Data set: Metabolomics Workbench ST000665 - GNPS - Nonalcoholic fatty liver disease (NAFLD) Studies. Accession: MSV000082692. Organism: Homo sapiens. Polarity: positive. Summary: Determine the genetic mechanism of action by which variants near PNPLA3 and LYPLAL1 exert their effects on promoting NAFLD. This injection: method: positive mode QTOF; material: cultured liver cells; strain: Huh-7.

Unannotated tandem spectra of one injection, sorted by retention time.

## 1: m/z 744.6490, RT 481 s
LARGE (>10%) | 744.6509, 603.5328
SMALL (<10%) | 406.3084, 339.2903, 184.0730, 100.1131

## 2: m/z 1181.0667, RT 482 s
LARGE (>10%) | 1181.0579, 612.5562, 595.5297, 586.5394, 577.5185, 551.5024, 339.2898, 313.2739
SMALL (<10%) | 569.5135, 341.3029

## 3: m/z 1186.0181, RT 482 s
LARGE (>10%) | 1186.0096, 617.5078, 591.4935, 565.5649
SMALL (<10%) | 591.5778, 566.5718

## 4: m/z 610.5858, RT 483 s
LARGE (>10%) | 593.5110, 575.5030, 565.5748, 565.5507, 339.2901, 313.2739, 311.2588, 270.2444
SMALL (<10%) | 593.5753, 592.5940, 355.0681, 341.3018, 337.2789, 326.3073, 310.3291, 310.3135, 309.3249, 299.3057, 282.2792, 281.2950, 265.2539, 237.2221, 81.0711

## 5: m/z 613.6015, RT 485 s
LARGE (>10%) | 596.5322, 578.5197, 342.3091, 340.2933, 339.2896, 314.2776, 313.2740
SMALL (<10%) | 577.5200, 341.3058, 312.2628, 311.2589

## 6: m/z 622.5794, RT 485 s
LARGE (>10%) | 604.5895, 604.5394, 340.2939, 339.2893
SMALL (<10%) | 602.5940, 586.5837, 530.5013, 266.2557, 265.2518, 264.2646, 263.2570, 262.2546, 255.2521, 248.2440, 247.2430, 238.2434, 237.2410, 236.2376

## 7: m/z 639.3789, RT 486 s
LARGE (>10%) | 622.5472, 604.5352, 603.5341, 340.2921, 339.2885
SMALL (<10%) | 621.5449, 606.1495, 602.6042, 368.3247, 266.2563, 265.2533, 248.2460, 247.2422, 135.1174, 121.1020

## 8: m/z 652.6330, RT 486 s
LARGE (>10%) | 652.6248, 635.5616, 635.5406, 634.6286, 617.5416, 575.5028, 565.5629, 547.4824, 381.2972, 379.3165, 365.2953, 353.2915, 353.2679, 341.2985, 340.2933, 339.2901, 329.2972, 328.2928, 327.2866, 314.2783
SMALL (<10%) | 565.5789, 379.2898, 378.3140, 355.2869, 352.2894, 315.2804, 313.2732, 289.2485

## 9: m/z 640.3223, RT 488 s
LARGE (>10%) | 623.5515, 605.5396, 604.5375, 341.2969, 340.2937, 339.2900
SMALL (<10%) | 603.5331, 367.3128, 366.3092, 314.2780, 313.2731, 266.2569, 265.2526

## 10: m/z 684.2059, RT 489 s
LARGE (>10%) | 684.2018, 429.0896, 355.0721, 341.0190
SMALL (<10%) | 489.0538, 475.0162, 474.9947, 445.1246, 400.9829, 359.0268, 324.9836, 295.1045, 281.0525, 267.0000, 262.2534, 225.0470, 221.0849, 207.0327, 147.0654, 73.0482

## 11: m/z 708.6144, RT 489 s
LARGE (>10%) | 708.6168, 100.1137, 88.0772
SMALL (<10%) | 673.5724, 648.4913, 648.4618, 603.5915, 339.2921, 339.2217, 322.2149, 321.2109, 185.0778, 184.0736, 83.0875, 70.0674

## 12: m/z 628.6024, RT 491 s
LARGE (>10%) | 628.5973, 593.5424, 341.2977, 340.2950, 339.2904, 329.2974, 328.2942, 327.2909, 262.2544
SMALL (<10%) | 611.5507, 610.5934, 598.5961, 592.5392, 591.5367, 280.2641, 250.2542

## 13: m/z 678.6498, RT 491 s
LARGE (>10%) | 678.6454, 661.5690, 643.5574, 629.5495, 579.5868, 381.3025, 379.3121, 378.3073, 365.3042, 341.2951, 340.2962, 339.2909, 59.0625
SMALL (<10%) | 660.6295, 641.5619, 601.5203, 573.4843, 563.5002, 555.5057, 407.3181, 392.3198, 379.2845, 377.3014, 367.3187, 310.3102, 304.2702, 303.2654, 265.2589

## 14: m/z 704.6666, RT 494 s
LARGE (>10%) | 704.6676, 184.0739, 59.0630
SMALL (<10%) | 687.5810, 686.5673, 669.5710, 646.5826, 644.5082, 631.5358, 628.5956, 605.6022, 593.6223, 588.4807, 563.5267, 563.5035, 418.3354, 393.3367, 377.3052, 367.3085, 339.2899, 328.2877, 313.2589, 310.3045, 285.2613, 262.2543, 185.0837, 185.0723, 111.0897

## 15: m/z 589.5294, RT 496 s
LARGE (>10%) | 551.6329, 59.0625
SMALL (<10%) | 587.6902, 551.5955, 395.0601, 370.3588, 299.3459

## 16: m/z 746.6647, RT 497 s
LARGE (>10%) | 746.6616, 686.5169, 629.6094, 605.5488, 184.0739, 100.1131
SMALL (<10%) | 744.1746, 647.6205, 628.6132, 348.2273, 347.2254, 321.2117, 83.0877

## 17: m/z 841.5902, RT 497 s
LARGE (>10%) | 841.5876, 195.0365, 184.0739
SMALL (<10%) | 823.7047, 700.6215, 116.9674

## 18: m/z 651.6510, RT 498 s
LARGE (>10%) | 651.6494, 593.5972, 59.0633
SMALL (<10%) | 649.5668, 633.6263, 616.5365, 342.3080, 341.3061, 328.2925, 327.3371, 310.3104, 309.3280, 250.2528

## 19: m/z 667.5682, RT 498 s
LARGE (>10%) | 650.5714, 649.6307, 632.5609, 367.3130, 366.3091, 341.2977, 340.2949, 59.0628
SMALL (<10%) | 631.6208, 631.5530, 630.5497, 594.6041, 396.3212, 394.3318, 393.3304, 392.3289, 368.3156, 365.3028, 343.3120, 342.3034, 339.2895, 316.2863, 315.2805, 314.2793, 313.2766

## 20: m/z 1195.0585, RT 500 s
LARGE (>10%) | 1195.0498, 664.5864, 647.5645, 629.5507, 616.5770, 615.5762, 602.5671, 601.5638, 593.5976, 587.5474, 560.5168, 559.5172, 548.5089, 339.2906
SMALL (<10%) | 850.6936, 837.7031, 815.6630, 666.6185, 629.5945, 626.5786, 601.5963, 600.6039, 591.5292, 565.5674, 419.3539, 365.3114, 341.3047, 327.3391

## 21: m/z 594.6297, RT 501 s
LARGE (>10%) | 328.3421, 327.3386, 311.3157, 310.3159, 309.3285
SMALL (<10%) | 592.7014, 576.5920, 339.3448, 338.3517

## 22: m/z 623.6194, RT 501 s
LARGE (>10%) | 623.6193, 605.6065, 59.0631
SMALL (<10%) | 606.6033, 587.5966, 565.5668, 341.3611, 340.3576, 327.3353, 311.3145, 310.3140, 309.3281, 283.2852, 282.2787, 265.2720

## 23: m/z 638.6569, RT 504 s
LARGE (>10%) | 603.5349, 593.5975, 339.2903, 310.3107
SMALL (<10%) | 621.6261, 621.5443, 620.6221, 369.3369, 365.3059, 341.3053, 327.3379, 313.2728, 309.3282, 265.2533

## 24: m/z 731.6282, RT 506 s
LARGE (>10%) | 731.6207, 195.0367, 184.0743, 59.0630
SMALL (<10%) | 714.5828, 646.5397, 590.5952, 590.5358, 590.5146, 340.2946, 185.0887, 185.0762, 177.1093, 133.0879, 125.0021, 87.0981, 59.0912

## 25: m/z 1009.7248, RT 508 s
LARGE (>10%) | 1009.7353, 815.7020, 184.0745

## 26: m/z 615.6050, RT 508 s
LARGE (>10%) | 580.5391, 342.3110, 341.3075, 314.2792, 313.2761
SMALL (<10%) | 598.5491, 579.5376

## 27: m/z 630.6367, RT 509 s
LARGE (>10%) | 612.6081, 282.2805, 264.2704, 252.2704
SMALL (<10%) | 628.5953, 600.6084

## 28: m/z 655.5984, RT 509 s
LARGE (>10%) | 637.6324, 620.5592, 619.6193, 605.5546, 578.5326, 550.4955, 410.3423, 384.3176, 383.3230, 382.3074, 381.3002, 367.3229, 356.2901, 355.2853, 341.3058, 339.2910, 313.2784, 282.2794, 265.2559, 59.0642
SMALL (<10%) | 638.5601, 409.3246, 356.3226, 287.2797, 285.2811, 267.2716, 247.2487, 135.1182

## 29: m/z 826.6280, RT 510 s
LARGE (>10%) | 808.7008, 685.6106, 646.6484, 628.6381, 278.2856, 184.0740
SMALL (<10%) | 824.0126, 815.6984, 791.6787, 767.6127, 664.6602, 630.6536, 577.5155, 493.3907, 467.3739, 425.4025, 397.3681

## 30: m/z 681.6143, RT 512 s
LARGE (>10%) | 681.6084, 604.5381, 382.3047, 381.2994, 59.0636
SMALL (<10%) | 679.4845, 664.5737, 664.4519, 663.6427, 646.5774, 631.5651, 608.3959, 605.6054, 604.5932, 594.6287, 594.5967, 593.5908, 576.5096, 548.4768, 410.3333, 409.3502, 409.3266, 367.3196, 339.2901, 311.2626, 266.2533, 265.2584, 60.0665

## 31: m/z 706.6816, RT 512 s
LARGE (>10%) | 706.6818, 59.0635
SMALL (<10%) | 704.4183, 689.5992, 671.5881, 648.6421, 648.6201, 630.6140, 612.6110, 607.6123, 591.5271, 340.2955, 264.2702, 184.0739

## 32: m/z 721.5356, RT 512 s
LARGE (>10%) | 661.5084, 622.6107, 604.6017, 586.5853, 323.2275, 321.2105, 264.2691
SMALL (<10%) | 719.2659, 630.5977, 580.5326, 377.2360, 349.2398, 341.2373, 339.2874, 339.2231, 264.2878, 254.2477, 236.2383, 184.0733

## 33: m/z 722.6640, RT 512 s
LARGE (>10%) | 722.6639, 662.5134, 605.6089, 100.1139
SMALL (<10%) | 704.6948, 687.6014, 661.5129, 631.6425, 623.6566, 623.6165, 622.6159, 604.6044, 587.5866, 407.3651, 378.2396, 324.2367, 323.2255, 322.2175, 321.2132, 283.2903, 282.2803, 265.2709, 264.2707, 237.2388, 236.2389, 83.0867

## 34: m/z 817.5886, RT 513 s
LARGE (>10%) | 195.0376, 185.0777, 184.0749
SMALL (<10%) | 817.5897, 815.0864, 799.6985, 676.6313, 655.6712, 637.6623, 186.0791, 125.0011, 116.9696

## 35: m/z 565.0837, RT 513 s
LARGE (>10%) | 371.0550, 329.0082, 310.3119, 282.2794, 195.0374
SMALL (<10%) | 565.0855, 353.0454, 327.3363, 310.9991, 309.3297, 299.3056, 281.2948, 268.9513, 116.9693

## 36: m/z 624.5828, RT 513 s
LARGE (>10%) | 606.6093, 588.5956, 265.2725, 237.2410, 236.2379
SMALL (<10%) | 607.6154, 606.5467, 605.6069, 589.5549, 576.6024, 342.3097, 339.2929, 266.2767, 264.2697, 255.2532, 238.2452

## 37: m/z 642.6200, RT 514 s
LARGE (>10%) | 607.5576, 343.3125, 342.3101, 341.3015, 340.2942, 339.2898
SMALL (<10%) | 625.5689, 606.5547, 605.5513

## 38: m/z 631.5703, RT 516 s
LARGE (>10%) | 613.6105, 601.6129, 596.5601, 281.2671, 280.2637, 265.2715, 264.2691, 263.2567, 262.2536
SMALL (<10%) | 629.5507, 293.2854, 282.2795, 251.2557, 250.2534, 135.1171, 121.1019

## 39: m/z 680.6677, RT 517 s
LARGE (>10%) | 680.6658, 663.5735, 663.4514, 593.5980, 575.4999, 409.3328, 381.3009, 59.0627
SMALL (<10%) | 678.4680, 671.6186, 662.6455, 645.5724, 607.3928, 604.6052, 603.5313, 563.5065, 551.3298, 547.4739, 495.2661, 407.3168, 383.3182, 378.3087, 356.3221, 342.3085, 339.2863, 327.3351, 310.3117, 309.3251

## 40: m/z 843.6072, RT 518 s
LARGE (>10%) | 195.0365, 184.0740
SMALL (<10%) | 843.6051, 841.0108, 825.7183, 631.6161, 196.0399, 185.0771, 116.9682

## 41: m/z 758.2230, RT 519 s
LARGE (>10%) | 758.2201, 503.1050, 281.0526, 184.0736
SMALL (<10%) | 756.1323, 646.6937, 617.5367, 575.5355, 475.0160, 445.1178, 429.0859, 415.0383, 369.3373, 369.1192, 355.0733, 341.0190, 326.9659, 324.9849, 299.0648, 266.9986, 221.0867, 207.0338, 149.0467, 147.0656, 125.0010

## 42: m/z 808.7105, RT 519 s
LARGE (>10%) | 791.6738, 773.6663, 749.5091, 748.6082, 625.5162, 603.5356, 591.4984, 575.5032, 573.4895, 563.4652, 549.4872, 547.4705, 545.4551, 537.4489, 535.4351, 523.4680, 521.4559, 519.4400, 509.4204, 495.4430, 184.0738
SMALL (<10%) | 805.9952, 791.6440, 748.5438, 565.4791, 493.4218, 264.2675, 146.9838

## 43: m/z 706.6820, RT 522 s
LARGE (>10%) | 706.6830, 59.0634
SMALL (<10%) | 704.4103, 704.3352, 689.5903, 671.5917, 648.6248, 630.6171, 612.5964, 607.6199, 606.6213, 601.5410, 601.5173, 591.5156, 589.6076, 575.5147, 437.3593, 435.3484, 409.3301, 407.3155, 385.3483, 381.2977, 327.3376, 262.2535, 184.0742

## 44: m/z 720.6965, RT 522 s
LARGE (>10%) | 720.6982, 621.6303, 59.0631
SMALL (<10%) | 703.6074, 685.6104, 662.6402, 644.6321, 633.6412, 615.6224, 605.5519, 603.6165, 603.5306, 602.5353, 579.5279, 423.3642, 421.3608, 420.3544, 405.3550, 355.3712, 340.2984, 338.3451, 337.3593, 327.3365, 310.3111, 309.3271, 184.0734, 177.1640, 100.1137

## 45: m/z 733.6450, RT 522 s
LARGE (>10%) | 733.6395, 185.0772, 184.0738, 59.0632
SMALL (<10%) | 731.2163, 698.6016, 634.6352, 592.5344, 125.0014

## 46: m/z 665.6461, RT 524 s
LARGE (>10%) | 647.6472, 630.5529, 566.5701, 565.5641, 383.3322, 282.2841
SMALL (<10%) | 648.5559, 645.6345, 632.6355, 629.6356, 366.3145, 365.3123, 342.3106, 340.2947, 339.2919, 328.3421, 327.3379, 311.3168, 310.3139, 309.3265, 299.3079, 283.2845, 281.2944, 280.2902, 279.2861, 266.2711, 265.2735, 264.2699

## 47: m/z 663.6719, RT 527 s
LARGE (>10%) | 645.6369, 627.6275, 265.2723, 264.2685
SMALL (<10%) | 615.6232, 279.2879, 278.2852, 276.2682, 262.2546, 251.2564, 250.2545

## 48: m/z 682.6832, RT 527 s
LARGE (>10%) | 682.6799, 665.5887, 647.5858, 619.6213, 383.3365, 382.3410, 340.2940
SMALL (<10%) | 664.6547, 637.6264, 595.6024, 521.4600, 493.4327, 465.3922, 437.3619, 411.3555, 397.3533, 396.3570, 395.3480, 395.3187, 381.3365, 369.3212, 368.3288, 367.3211, 354.3093, 341.2945, 339.2885, 250.2536, 59.0634

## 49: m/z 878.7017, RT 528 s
LARGE (>10%) | 827.7153, 737.6459, 684.6274, 547.4713, 184.0741, 59.0629
SMALL (<10%) | 843.7012, 819.6567, 819.6284, 729.6088, 695.6537, 607.4827, 605.5477, 589.4781, 578.5123, 577.5134, 575.5013, 573.4849, 561.4522, 549.4873, 545.4595, 217.0173

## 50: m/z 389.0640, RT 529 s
LARGE (>10%) | 371.0552, 195.0367, 116.9686
SMALL (<10%) | 389.0641, 152.9892, 134.9790

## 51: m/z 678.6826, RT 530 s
LARGE (>10%) | 678.6805, 660.6584, 579.5793, 59.0628
SMALL (<10%) | 661.5812, 643.5588, 642.6824, 642.6483, 598.4929, 580.5450, 565.5706, 393.3199, 383.3294, 339.2846, 327.3374, 313.3275, 310.3306, 310.3067, 296.2985, 293.3054, 292.2995, 280.2798, 279.2864, 278.2828, 264.2683, 184.0777
